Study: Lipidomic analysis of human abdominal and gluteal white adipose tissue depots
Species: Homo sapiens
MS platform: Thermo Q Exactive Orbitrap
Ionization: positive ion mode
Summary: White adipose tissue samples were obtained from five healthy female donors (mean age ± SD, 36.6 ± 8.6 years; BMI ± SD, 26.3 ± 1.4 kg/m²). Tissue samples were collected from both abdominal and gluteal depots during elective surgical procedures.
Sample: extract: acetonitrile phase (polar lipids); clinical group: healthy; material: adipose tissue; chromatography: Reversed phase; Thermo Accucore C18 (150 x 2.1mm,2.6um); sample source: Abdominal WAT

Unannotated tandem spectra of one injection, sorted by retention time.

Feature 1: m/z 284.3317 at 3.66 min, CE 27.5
> 40 % | 284.3317
10–40 % | 164.9209
≤ 10 % | 60.0816, 69.0707, 71.0862, 73.0292, 80.9486, 81.0707, 89.0603, 90.9774, 96.9628, 96.9662, 133.0865

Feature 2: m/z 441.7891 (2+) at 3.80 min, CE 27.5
> 40 % | 102.0919, 123.1172, 216.1234, 334.7281, 341.3251
10–40 % | 81.0706, 90.9773, 202.1078, 220.9351, 284.1862, 284.2666, 284.6836, 335.2301, 340.3217, 357.1472, 441.7895, 485.2870, 585.3761

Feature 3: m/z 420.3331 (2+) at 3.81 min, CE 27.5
> 40 % | 135.1172, 195.1232
10–40 % | 89.0605, 90.9772, 95.0862, 96.9655, 121.1016, 123.1174, 133.0864, 153.1278, 164.9209, 171.1383, 191.1799, 202.1079, 216.1235, 294.8792, 312.7154, 313.2166

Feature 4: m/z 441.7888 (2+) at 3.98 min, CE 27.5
> 40 % | 102.0919, 123.1173, 202.1078, 216.1234, 284.6838, 334.7279, 357.1475, 441.7882
10–40 % | 65.8224, 81.0706, 90.9772, 220.9348, 234.1781, 284.1866, 335.2296, 341.3250, 485.2869, 585.3770

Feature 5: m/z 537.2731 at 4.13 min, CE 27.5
> 40 % | 284.9906
10–40 % | 221.0189, 537.2728
≤ 10 % | 57.0708, 69.0707, 85.1019, 89.0604, 90.9773, 95.0863, 96.9618, 96.9652, 205.0239, 229.1485, 284.9673, 306.8518, 343.1331, 473.3009

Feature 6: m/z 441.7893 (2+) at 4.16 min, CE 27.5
> 40 % | 102.0919, 123.1172, 216.1236, 334.7281, 357.1474, 441.7885
10–40 % | 81.0707, 90.9772, 202.1077, 220.9350, 234.1778, 284.1870, 284.6837, 288.9218, 335.2299, 391.7444, 485.2867, 585.3749

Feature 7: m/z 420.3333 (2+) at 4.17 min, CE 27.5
> 40 % | 135.1172, 195.1231
10–40 % | 66.3680, 80.9486, 89.0604, 90.9773, 95.0863, 121.1017, 123.1173, 133.0863, 164.9207, 171.1384, 191.1798, 202.1081, 216.1234, 294.8792, 312.7149, 313.2169

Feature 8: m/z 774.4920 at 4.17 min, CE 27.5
> 40 % | 259.1698
10–40 % | 219.1022
≤ 10 % | 57.0707, 89.0603, 96.9645, 159.0766, 163.0392, 203.1071

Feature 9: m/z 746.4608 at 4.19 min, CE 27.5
> 40 % | 259.1698
10–40 % | 159.0768, 219.1020
≤ 10 % | 57.0707, 89.0604, 96.9637, 133.0862, 163.0393, 203.1071, 219.1748, 293.1753, 378.1791, 396.1909

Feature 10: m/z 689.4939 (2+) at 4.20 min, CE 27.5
> 40 % | 133.0863, 177.1125
10–40 % | 96.9635, 117.0915, 149.1177, 221.1389
≤ 10 % | 97.1019, 102.0680, 124.0811, 131.0706, 146.0940, 155.0996, 161.1178, 175.0972, 199.1260, 237.1125, 265.1644, 327.2015

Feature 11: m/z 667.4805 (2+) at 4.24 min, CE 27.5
> 40 % | 133.0863, 177.1126
10–40 % | 117.0914, 131.0707, 149.1175, 184.0739, 221.1391
≤ 10 % | 96.9643, 97.1018, 102.0681, 113.0604, 124.0811, 131.1071, 155.0994, 175.0968, 199.1255, 265.1654, 283.1752

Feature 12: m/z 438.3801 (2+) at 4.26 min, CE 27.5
> 40 % | 89.0604, 133.0863, 239.1493
10–40 % | 71.0864, 149.1176, 177.1126
≤ 10 % | 66.3666, 66.3686, 80.9486, 85.1019, 90.9775, 96.9634, 107.0709, 107.9673, 151.0970, 158.9646, 164.9209, 195.1233

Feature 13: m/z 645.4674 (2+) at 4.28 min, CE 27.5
> 40 % | 89.0604, 133.0863
10–40 % | 96.9633, 117.0914, 149.1176, 177.1127, 288.9229
≤ 10 % | 97.1018, 99.1174, 102.0680, 107.0708, 124.0810, 131.0707, 146.0944, 155.0995, 175.0967, 221.1388, 283.1762

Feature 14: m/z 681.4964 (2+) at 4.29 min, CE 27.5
> 40 % | 133.0863, 177.1125
≤ 10 % | 96.9621, 96.9650, 97.1018, 111.1174, 117.0916, 131.0709, 149.1175, 155.0992, 175.0970, 184.0738, 221.1392, 857.6268, 947.2440, 1125.9973, 1170.4475, 1215.8606

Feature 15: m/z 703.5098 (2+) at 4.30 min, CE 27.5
> 40 % | 133.0863, 177.1125
10–40 % | 117.0916, 221.1389, 288.9229
≤ 10 % | 97.1019, 102.0682, 124.0812, 131.0707, 149.1180, 199.1260, 226.9516, 265.1654, 306.8527, 499.0789, 864.2220, 901.5086, 944.5513

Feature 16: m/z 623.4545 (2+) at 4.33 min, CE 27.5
> 40 % | 89.0604, 133.0863
10–40 % | 87.0448, 117.0915, 124.0810, 149.1177, 177.1125, 221.1389
≤ 10 % | 96.9632, 97.1018, 102.0681, 107.0708, 131.0706, 134.0898, 155.0994, 175.0970, 309.1918, 357.1476

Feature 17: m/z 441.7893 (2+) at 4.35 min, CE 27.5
> 40 % | 102.0919, 123.1172, 202.1081, 216.1235, 220.9349, 284.6839, 334.7281, 357.1474
10–40 % | 66.0191, 81.0706, 90.9772, 234.1780, 284.1862, 288.9228, 335.2294, 441.7898, 485.2878, 585.3760

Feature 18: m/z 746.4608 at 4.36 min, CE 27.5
> 40 % | 259.1698
10–40 % | 159.0767, 163.0393, 219.1020
≤ 10 % | 57.0707, 89.0604, 133.0864, 203.1072, 219.1751, 293.1754, 307.1296, 378.1788, 396.1904, 544.2423

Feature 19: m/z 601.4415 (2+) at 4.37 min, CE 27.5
> 40 % | 89.0604, 133.0863, 177.1126
10–40 % | 85.1020, 87.0448, 117.0915, 149.1176, 221.1387
≤ 10 % | 83.0862, 96.9620, 96.9655, 97.1018, 124.0811, 131.0707, 199.1254, 283.1758, 314.2778, 566.4860

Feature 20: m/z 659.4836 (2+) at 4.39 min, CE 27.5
> 40 % | 133.0863
10–40 % | 96.9631, 117.0915, 149.1175, 177.1125
≤ 10 % | 97.1018, 111.1174, 124.0813, 131.0711, 146.0941, 155.0993, 175.0971, 221.1391, 239.1497, 587.3823, 700.3130, 716.1219, 719.3439

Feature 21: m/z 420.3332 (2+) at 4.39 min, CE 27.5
> 40 % | 135.1172, 195.1231
10–40 % | 60.0816, 66.3687, 80.9484, 89.0604, 90.9773, 95.0861, 96.9640, 123.1173, 133.0865, 164.9210, 171.1381, 191.1798, 202.1078, 216.1233, 312.7146, 313.2169

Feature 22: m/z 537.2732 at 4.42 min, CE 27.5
> 40 % | 284.9905, 473.3016, 537.2730
10–40 % | 96.9642, 221.0190
≤ 10 % | 89.0603, 91.0579, 133.0865, 164.9210, 229.1071

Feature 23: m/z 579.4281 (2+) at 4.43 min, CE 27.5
> 40 % | 89.0604, 133.0863
10–40 % | 85.1020, 87.0448, 117.0915, 149.1175, 177.1125
≤ 10 % | 80.0552, 83.0863, 96.9622, 97.1019, 102.0681, 107.0709, 124.0810, 164.9208, 221.1388, 232.9084, 290.8671

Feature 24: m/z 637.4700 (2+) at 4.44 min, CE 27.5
> 40 % | 525.1818, 581.2443
10–40 % | 89.0604, 96.9640, 133.0863, 177.1125, 393.0868
≤ 10 % | 97.1018, 117.0916, 124.0811, 149.1176, 221.1388, 239.0472, 288.9223, 337.0244, 371.1625, 453.1450, 469.1195

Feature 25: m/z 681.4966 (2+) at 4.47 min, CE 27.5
> 40 % | 133.0864
10–40 % | 117.0917, 177.1126
≤ 10 % | 96.9645, 97.1018, 102.0681, 111.1174, 124.0812, 131.0706, 149.1177, 155.1001, 184.0739, 199.1263, 221.1389, 265.1651, 349.2103, 496.4095, 1052.0100

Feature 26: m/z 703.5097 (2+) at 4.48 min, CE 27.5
> 40 % | 133.0863, 177.1127
10–40 % | 117.0917
≤ 10 % | 97.1018, 102.0681, 111.1174, 124.0809, 131.0707, 149.1177, 155.0995, 175.0964, 184.0741, 226.9521, 265.1657, 288.9228, 306.8523, 499.0786, 1323.3408

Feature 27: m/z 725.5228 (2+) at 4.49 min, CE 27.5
> 40 % | 133.0863
10–40 % | 117.0916, 177.1127, 221.1391, 300.8963
≤ 10 % | 102.0683, 111.1174, 113.0601, 124.0810, 131.0708, 149.1176, 155.0993, 175.0970, 317.8871, 368.8828, 385.1785, 385.8749, 1423.0759

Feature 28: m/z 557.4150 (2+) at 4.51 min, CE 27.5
> 40 % | 89.0604, 133.0863
10–40 % | 85.1019, 87.0448, 117.0915, 149.1177, 164.9208, 177.1126
≤ 10 % | 80.9486, 96.9638, 102.0682, 107.0709, 124.0811, 131.0707, 134.0897, 216.9235, 221.1387, 226.9522

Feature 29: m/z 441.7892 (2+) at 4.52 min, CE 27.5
> 40 % | 65.7585, 102.0919, 123.1172, 216.1236, 284.6837, 334.7280, 357.1478, 441.7889
10–40 % | 90.9773, 96.9640, 184.1335, 202.1077, 220.9348, 234.1781, 284.1859, 288.9222, 391.7434, 585.3746

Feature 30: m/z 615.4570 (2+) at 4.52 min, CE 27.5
> 40 % | 89.0604, 133.0863
10–40 % | 85.1019, 87.0448, 149.1177, 177.1126
≤ 10 % | 96.9618, 96.9652, 97.1018, 102.0681, 107.0707, 111.1172, 117.0914, 131.0707, 179.1182, 199.1260, 219.1747, 221.1389

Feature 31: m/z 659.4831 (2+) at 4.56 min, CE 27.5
> 40 % | 133.0863
10–40 % | 117.0915, 149.1174, 177.1126
≤ 10 % | 96.9636, 97.1018, 102.0682, 124.0812, 131.0708, 134.0896, 146.0942, 175.0971, 199.1255, 203.1281, 221.1392, 265.1654, 700.3144, 719.3457

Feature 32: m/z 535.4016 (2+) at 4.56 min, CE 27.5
> 40 % | 89.0604, 133.0862
10–40 % | 85.1019, 87.0447, 149.1175, 177.1125
≤ 10 % | 80.0552, 83.0862, 96.9644, 97.1019, 102.0681, 107.0708, 117.0915, 124.0810, 131.0706, 155.0996, 175.0971, 221.1389

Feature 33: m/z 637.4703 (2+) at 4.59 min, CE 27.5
> 40 % | 89.0604, 133.0863, 525.1816, 581.2440
10–40 % | 177.1127, 393.0868
≤ 10 % | 96.9642, 97.1019, 102.0682, 117.0915, 124.0810, 131.0707, 146.0940, 149.1176, 155.0994, 221.1387, 337.0239, 469.1190

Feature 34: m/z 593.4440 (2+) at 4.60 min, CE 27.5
> 40 % | 89.0604, 133.0863
10–40 % | 85.1019, 87.0448, 149.1177, 177.1125
≤ 10 % | 83.0863, 96.9622, 96.9654, 97.1018, 102.0681, 109.1013, 111.1173, 117.0914, 121.1228, 131.0708, 221.1390, 327.2013

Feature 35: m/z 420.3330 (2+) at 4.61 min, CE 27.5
> 40 % | 135.1172, 195.1231
10–40 % | 60.0816, 80.9485, 89.0603, 90.9772, 95.0862, 96.9622, 123.1171, 133.0863, 153.1277, 164.9208, 171.1382, 191.1797, 216.1233, 294.8795, 312.7145, 313.2162

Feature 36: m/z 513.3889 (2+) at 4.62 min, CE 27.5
> 40 % | 89.0603, 133.0863, 164.9208
10–40 % | 71.0863, 85.1019, 87.0447, 149.1176, 177.1125
≤ 10 % | 102.0681, 107.0709, 117.0915, 121.1228, 124.0812, 131.0708, 134.0896, 155.0995, 221.1387, 283.1759

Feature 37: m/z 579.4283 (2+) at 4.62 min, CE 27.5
> 40 % | 89.0604, 133.0863
10–40 % | 85.1019, 87.0449, 96.9630, 117.0915, 149.1176, 177.1124, 290.8673
≤ 10 % | 81.0705, 83.0862, 95.0861, 107.0707, 124.0811, 164.9208, 222.8798, 232.9081, 283.1761

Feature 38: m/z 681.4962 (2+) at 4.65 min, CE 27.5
> 40 % | 133.0863
10–40 % | 117.0915, 149.1177, 177.1126, 221.1391
≤ 10 % | 96.9643, 97.1018, 102.0681, 111.1173, 113.0605, 124.0812, 131.0706, 155.0995, 161.1177, 175.0972, 184.0739, 283.1756, 1263.2970

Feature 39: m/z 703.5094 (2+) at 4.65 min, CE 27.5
> 40 % | 133.0863
10–40 % | 117.0914, 177.1125
≤ 10 % | 97.1018, 102.0682, 111.1174, 124.0812, 131.0708, 149.1176, 155.0995, 168.1071, 175.0969, 184.0739, 221.1391, 226.9521, 283.1759, 288.9225, 367.0789

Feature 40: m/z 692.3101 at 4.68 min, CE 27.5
> 40 % | 423.0014
10–40 % | 83.0499, 163.0157, 392.9905, 441.0121, 483.0591
≤ 10 % | 57.0708, 71.0864, 85.1019, 98.9847, 151.0158, 181.0265, 260.9928, 453.0485

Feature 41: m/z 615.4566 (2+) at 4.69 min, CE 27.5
> 40 % | 89.0604, 133.0863
10–40 % | 85.1019, 87.0448, 117.0915, 149.1176, 177.1125
≤ 10 % | 96.9633, 97.1018, 102.0680, 111.1172, 124.0811, 131.0708, 155.0993, 175.0968, 199.1256, 221.1390, 327.2024

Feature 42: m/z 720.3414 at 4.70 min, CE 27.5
> 40 % | 80.0453, 80.0477, 96.9628, 677.3695, 678.3774, 705.4020
10–40 % | 76.9018, 90.9772, 101.0607, 129.0505, 134.8629, 135.1537, 148.1410, 184.0741, 226.9522, 393.0665, 403.8097, 441.2339

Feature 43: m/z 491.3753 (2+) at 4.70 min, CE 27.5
> 40 % | 89.0604, 133.0863
10–40 % | 71.0863, 85.1019, 87.0447, 96.9642, 149.1174, 164.9210, 177.1126, 371.1629
≤ 10 % | 80.0552, 83.0863, 97.1017, 102.0681, 117.0915, 218.9201, 221.1390, 283.1752

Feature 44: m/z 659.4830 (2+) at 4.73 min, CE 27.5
> 40 % | 133.0863, 177.1125
10–40 % | 117.0915, 149.1177
≤ 10 % | 96.9624, 96.9658, 97.1018, 111.1173, 121.1228, 124.0810, 131.0706, 134.0896, 155.0994, 175.0967, 221.1391, 283.1756, 455.1688, 700.3152

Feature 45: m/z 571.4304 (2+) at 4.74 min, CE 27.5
> 40 % | 89.0604, 133.0863
10–40 % | 85.1019, 87.0448, 149.1176, 177.1125
≤ 10 % | 80.0552, 83.0862, 97.1018, 102.0682, 107.0708, 117.0915, 124.0810, 131.0706, 155.0995, 164.9209, 221.1389, 283.1757

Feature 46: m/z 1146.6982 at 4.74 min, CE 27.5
> 40 % | 259.1698
≤ 10 % | 159.0766, 203.1069

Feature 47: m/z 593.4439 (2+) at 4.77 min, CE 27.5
> 40 % | 89.0604, 133.0863
10–40 % | 85.1019, 87.0448, 96.9649, 149.1177, 177.1126, 221.1389
≤ 10 % | 83.0862, 97.1018, 102.0680, 107.0709, 111.1173, 117.0916, 131.0707, 146.0941, 283.1761, 372.1670

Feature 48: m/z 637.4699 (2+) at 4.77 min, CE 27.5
> 40 % | 89.0604, 133.0863, 525.1814, 581.2441
10–40 % | 149.1178, 177.1127, 393.0869
≤ 10 % | 96.9622, 96.9657, 97.1018, 102.0680, 117.0915, 121.1227, 131.0707, 199.1259, 221.1392, 337.0247, 469.1177

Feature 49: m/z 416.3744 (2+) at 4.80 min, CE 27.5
> 40 % | 66.3674, 90.9773, 96.9638, 119.0862, 133.0864, 164.9211, 220.9350, 222.8799, 358.1510
10–40 % | 66.3751, 66.3764, 82.9458, 89.0604, 120.0893, 123.1172, 151.0968, 341.5199, 406.7434

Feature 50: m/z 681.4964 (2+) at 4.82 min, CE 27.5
> 40 % | 133.0864
10–40 % | 96.9643, 117.0916, 131.0709, 149.1175, 177.1127
≤ 10 % | 97.1018, 102.0682, 111.1173, 113.0601, 124.0810, 155.0995, 161.1178, 184.0738, 199.1259, 221.1390, 283.1756, 327.2022

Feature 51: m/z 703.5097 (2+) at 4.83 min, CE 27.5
> 40 % | 133.0863, 177.1126
10–40 % | 117.0916
≤ 10 % | 97.1018, 102.0682, 111.1174, 124.0812, 131.0708, 134.0899, 149.1177, 164.9209, 175.0970, 184.0739, 199.1259, 221.1389, 226.9522, 288.9227, 367.0801

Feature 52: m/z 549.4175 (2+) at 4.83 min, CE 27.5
> 40 % | 89.0604, 133.0863
10–40 % | 85.1019, 87.0448, 102.0681, 149.1177, 177.1126
≤ 10 % | 81.0707, 83.0863, 95.0862, 96.9636, 97.1018, 107.0709, 117.0915, 131.0707, 135.1172, 199.1258, 221.1389

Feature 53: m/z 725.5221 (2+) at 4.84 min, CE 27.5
> 40 % | 133.0863, 177.1126
10–40 % | 117.0915, 124.0810
≤ 10 % | 102.0681, 113.0603, 131.0708, 149.1177, 155.0987, 221.1388, 283.1761, 300.8958, 327.2026, 335.1268, 385.8727, 413.2674, 436.8119, 453.1679

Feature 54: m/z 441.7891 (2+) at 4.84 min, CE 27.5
> 40 % | 65.8201, 102.0919, 123.1173, 216.1236, 220.9352, 284.6841, 334.7282, 357.1477, 441.7890
10–40 % | 90.9773, 95.0862, 184.1337, 202.1078, 234.1779, 284.1866, 288.9228, 335.2291, 585.3774

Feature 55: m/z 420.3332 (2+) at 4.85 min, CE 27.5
> 40 % | 135.1172, 191.1799, 195.1233
10–40 % | 60.0817, 66.3679, 80.9485, 89.0604, 90.9773, 95.0862, 107.0861, 123.1173, 133.0863, 158.9644, 164.9209, 171.1381, 216.1233, 216.9232, 312.7155

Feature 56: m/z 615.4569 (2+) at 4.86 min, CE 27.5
> 40 % | 89.0604, 133.0863
10–40 % | 85.1019, 87.0448, 117.0915, 149.1177, 177.1125
≤ 10 % | 96.9632, 97.1018, 102.0682, 107.0708, 121.1228, 124.0812, 131.0707, 175.0972, 199.1260, 221.1391, 343.1320

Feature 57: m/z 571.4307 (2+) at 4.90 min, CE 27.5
> 40 % | 89.0604, 133.0863, 177.1125
10–40 % | 85.1019, 87.0447, 96.9643, 149.1176
≤ 10 % | 80.0552, 97.1019, 102.0681, 107.0709, 117.0916, 124.0812, 131.0706, 134.0896, 164.9209, 199.1258, 221.1389

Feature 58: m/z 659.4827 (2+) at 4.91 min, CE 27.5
> 40 % | 133.0863, 340.3214, 341.3248
10–40 % | 117.0915, 123.1173, 149.1175, 177.1124, 221.1387, 659.4915
≤ 10 % | 97.1019, 102.0682, 124.0811, 131.0706, 175.0970, 199.1259, 219.0866, 265.1651, 283.2639

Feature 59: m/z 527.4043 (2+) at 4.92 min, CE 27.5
> 40 % | 89.0604, 133.0862
10–40 % | 85.1018, 87.0447, 149.1175, 164.9209, 177.1125
≤ 10 % | 73.0292, 96.9618, 96.9652, 102.0681, 107.0707, 117.0915, 134.0896, 221.1389, 306.8526, 327.2016, 357.1475

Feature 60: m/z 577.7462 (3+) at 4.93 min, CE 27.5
> 40 % | 133.0862, 177.1128, 288.9221, 357.1473
10–40 % | 135.1170, 220.9348, 229.1783, 306.8527, 322.8267, 1306.7787
≤ 10 % | 158.1845, 166.7356, 178.7326, 308.4630, 352.1786, 581.1980

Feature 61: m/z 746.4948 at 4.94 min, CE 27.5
> 40 % | 259.1697
10–40 % | 159.0766, 219.1019
≤ 10 % | 57.0707, 89.0604, 163.0393, 203.1070, 293.1758, 307.1290, 378.1795, 396.1905

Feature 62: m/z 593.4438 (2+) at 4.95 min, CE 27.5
> 40 % | 89.0604, 133.0863
10–40 % | 85.1019, 87.0447, 96.9626, 149.1177, 177.1125
≤ 10 % | 83.0862, 95.0862, 97.1017, 102.0681, 117.0916, 124.0810, 131.0707, 146.0943, 155.0993, 221.1383, 283.1752

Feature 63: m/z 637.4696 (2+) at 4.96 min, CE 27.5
> 40 % | 89.0604, 133.0863, 525.1814, 581.2441
10–40 % | 96.9632, 117.0915, 149.1176, 177.1125, 221.1386, 393.0865
≤ 10 % | 97.1018, 102.0681, 111.1173, 124.0811, 131.0707, 175.0969, 337.0237, 469.1195

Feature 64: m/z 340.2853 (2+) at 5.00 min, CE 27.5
> 40 % | 58.0656, 123.1172, 258.1704, 283.2636
10–40 % | 81.0701, 102.0919, 140.1436, 212.1649, 340.2857, 380.2800, 397.3068
≤ 10 % | 58.0672, 62.0604, 65.5873, 84.0810, 259.1740, 284.2672, 540.4276

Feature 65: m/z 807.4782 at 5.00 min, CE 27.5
> 40 % | 457.2318
10–40 % | 441.2370, 514.2660, 718.4175
≤ 10 % | 213.0611, 237.0851, 253.0799, 328.0878, 371.2080, 399.1898, 471.2118, 472.2191, 499.2429, 500.2504, 546.2565, 675.3636, 676.3711, 703.3938

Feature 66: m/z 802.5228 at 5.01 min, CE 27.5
> 40 % | 259.1698
≤ 10 % | 159.0767, 203.1071, 276.1723

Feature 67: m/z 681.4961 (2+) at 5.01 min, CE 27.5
> 40 % | 133.0863, 177.1126
10–40 % | 117.0915, 149.1174, 221.1388, 341.3245
≤ 10 % | 96.9652, 97.1019, 124.0812, 131.0708, 140.1439, 146.0941, 175.0969, 184.0741, 199.1256, 340.3223, 424.3261, 425.3294

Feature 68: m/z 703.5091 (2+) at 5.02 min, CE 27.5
> 40 % | 133.0863
10–40 % | 117.0915, 149.1175, 177.1125, 184.0735
≤ 10 % | 97.1019, 102.0681, 111.1173, 113.0601, 124.0811, 131.0706, 146.0941, 155.0994, 199.1259, 221.1391, 226.9521, 288.9227, 367.0795

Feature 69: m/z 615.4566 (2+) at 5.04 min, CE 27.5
> 40 % | 89.0604, 133.0863
10–40 % | 85.1019, 87.0448, 117.0916, 149.1176, 177.1125
≤ 10 % | 96.9655, 97.1019, 102.0681, 107.0709, 124.0811, 131.0706, 155.0993, 175.0969, 199.1258, 221.1387, 283.1754

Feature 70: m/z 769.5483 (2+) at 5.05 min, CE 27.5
> 40 % | 133.0863, 177.1125
10–40 % | 117.0915, 695.3170, 736.3923
≤ 10 % | 124.0812, 131.0707, 146.0939, 155.0995, 159.1023, 161.1179, 168.1072, 175.0972, 199.1258, 221.1392, 265.1655, 283.1760, 769.5392

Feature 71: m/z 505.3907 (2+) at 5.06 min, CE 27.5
> 40 % | 89.0604, 133.0862, 163.1120
10–40 % | 71.0863, 85.1019, 87.0447, 96.9655, 102.0684, 124.0811, 149.1175, 164.1154, 164.9207, 177.1124, 232.9083, 300.8959, 379.2356, 385.1790
≤ 10 % | 107.0709

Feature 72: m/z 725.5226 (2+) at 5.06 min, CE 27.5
> 40 % | 133.0863, 177.1125
10–40 % | 117.0915, 341.3255
≤ 10 % | 102.0682, 102.0920, 124.0811, 131.0708, 149.1176, 155.0992, 175.0970, 184.1705, 199.1258, 221.1391, 300.8963, 340.3220, 342.3282, 521.1667

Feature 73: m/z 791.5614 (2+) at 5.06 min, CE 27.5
> 40 % | 133.0863
10–40 % | 117.0915, 177.1126, 184.0739
≤ 10 % | 124.0808, 131.0705, 155.0988, 175.0967, 221.1385, 256.2166, 259.1713, 265.1652, 397.9349, 474.1743, 1119.9579, 1171.9498, 1252.4307, 1344.9852

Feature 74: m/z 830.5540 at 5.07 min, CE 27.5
> 40 % | 184.0738, 259.1698
10–40 % | 96.9632, 219.1017, 232.1830, 311.2952, 378.1799, 380.1950, 396.1897, 528.2474, 584.3134
≤ 10 % | 159.0769, 212.8270, 243.7783, 357.4390, 425.6668, 502.4540, 784.7135
